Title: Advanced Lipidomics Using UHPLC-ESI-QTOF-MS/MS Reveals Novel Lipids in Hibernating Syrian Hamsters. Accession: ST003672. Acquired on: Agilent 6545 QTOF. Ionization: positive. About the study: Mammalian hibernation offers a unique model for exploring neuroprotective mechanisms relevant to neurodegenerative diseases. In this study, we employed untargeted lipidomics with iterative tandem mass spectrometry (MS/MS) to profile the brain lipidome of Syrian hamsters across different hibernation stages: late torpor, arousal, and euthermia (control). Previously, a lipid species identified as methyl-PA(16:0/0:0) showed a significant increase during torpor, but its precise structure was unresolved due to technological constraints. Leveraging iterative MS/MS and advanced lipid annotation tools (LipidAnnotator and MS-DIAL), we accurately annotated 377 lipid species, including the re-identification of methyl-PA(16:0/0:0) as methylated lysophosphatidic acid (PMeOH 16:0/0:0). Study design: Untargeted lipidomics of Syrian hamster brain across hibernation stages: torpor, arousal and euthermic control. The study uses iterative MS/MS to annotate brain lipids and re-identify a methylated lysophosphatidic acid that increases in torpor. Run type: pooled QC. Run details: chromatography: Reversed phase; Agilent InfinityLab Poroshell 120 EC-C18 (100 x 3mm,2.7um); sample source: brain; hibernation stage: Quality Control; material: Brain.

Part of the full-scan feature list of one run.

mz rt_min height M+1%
435.266 2.20 7.6e2 -
396.319 2.22 1.3e3 -
626.329 2.22 1.2e3 -
318.301 2.22 1.1e3 -
666.433 2.22 8.2e2 -
149.100 2.22 7.9e2 -
341.278 2.24 7.5e3 -
542.321 2.24 1.9e3 -
578.392 2.24 1.8e3 32
688.520 2.24 1.2e3 43
455.347 2.24 1.0e3 -
386.376 2.24 7.9e2 -
525.300 2.25 5.9e3 -
414.321 2.25 2.0e3 -
568.259 2.25 1.9e3 -
437.346 2.25 8.0e2 -
525.281 2.27 8.0e3 -
923.012 2.27 7.2e3 -
284.331 2.27 5.6e3 28
666.215 2.27 2.3e3 34
415.294 2.27 2.2e3 42
628.259 2.27 2.0e3 34
1003.577 2.27 2.0e3 65
644.233 2.27 1.9e3 -
560.346 2.27 1.9e3 -
543.380 2.27 1.6e3 -
540.246 2.27 1.6e3 -
734.204 2.27 1.5e3 -
1047.544 2.27 1.4e3 -
1025.564 2.27 1.4e3 -
588.244 2.27 1.2e3 -
562.230 2.27 1.1e3 -
688.200 2.27 1.1e3 -
484.282 2.27 9.2e2 -
538.314 2.27 9.2e2 -
654.254 2.27 8.4e2 -
272.258 2.27 8.3e2 -
279.093 2.29 1.3e3 -
332.324 2.30 2.2e3 -
574.314 2.30 2.1e3 37
400.352 2.30 8.9e2 -
293.247 2.30 7.7e2 -
478.293 2.32 7.7e3 22
442.337 2.32 2.0e3 -
373.234 2.32 1.4e3 -
286.229 2.32 1.3e3 -
500.274 2.32 1.1e3 -
258.279 2.32 8.0e2 -
459.344 2.34 7.2e3 32
600.469 2.34 2.8e3 -
455.299 2.34 2.6e3 -
401.291 2.34 2.4e3 -
493.292 2.34 2.2e3 -
511.303 2.34 1.3e3 -
497.424 2.34 8.7e2 -
533.284 2.34 8.6e2 -
124.025 2.34 7.7e2 -
333.242 2.35 4.2e3 31
352.296 2.35 1.3e3 -
475.282 2.35 1.1e3 -
301.219 2.35 9.0e2 -
508.339 2.37 3.2e3 27
391.295 2.37 2.6e3 31
382.243 2.37 1.3e3 -
473.372 2.39 7.5e2 -
475.339 2.40 8.5e3 31
417.286 2.40 6.6e3 34
407.256 2.40 4.4e3 27
309.223 2.40 2.4e3 35
435.288 2.40 2.2e3 25
439.268 2.40 2.1e3 34
483.320 2.40 2.0e3 -
377.235 2.40 1.1e3 -
346.274 2.42 4.6e3 26
413.204 2.42 2.1e3 29
459.379 2.42 2.1e3 34
723.432 2.42 1.8e3 -
515.152 2.42 1.2e3 -
600.324 2.42 1.2e3 41
578.345 2.42 1.1e3 -
100.112 2.42 9.4e2 -
449.197 2.42 8.8e2 -
478.328 2.42 7.9e2 -
147.079 2.42 7.7e2 -
373.212 2.44 6.2e3 26
455.215 2.44 3.2e3 30
500.379 2.44 1.9e3 47
493.169 2.44 1.9e3 -
351.230 2.44 1.8e3 -
267.210 2.44 1.7e3 -
367.199 2.44 1.5e3 -
479.176 2.44 1.3e3 -
561.160 2.44 1.1e3 -
457.188 2.44 1.1e3 -
458.188 2.44 9.7e2 -
495.206 2.44 8.7e2 -
161.096 2.44 8.5e2 -
417.310 2.45 4.0e3 32
504.309 2.45 1.6e3 -
529.311 2.45 1.1e3 -
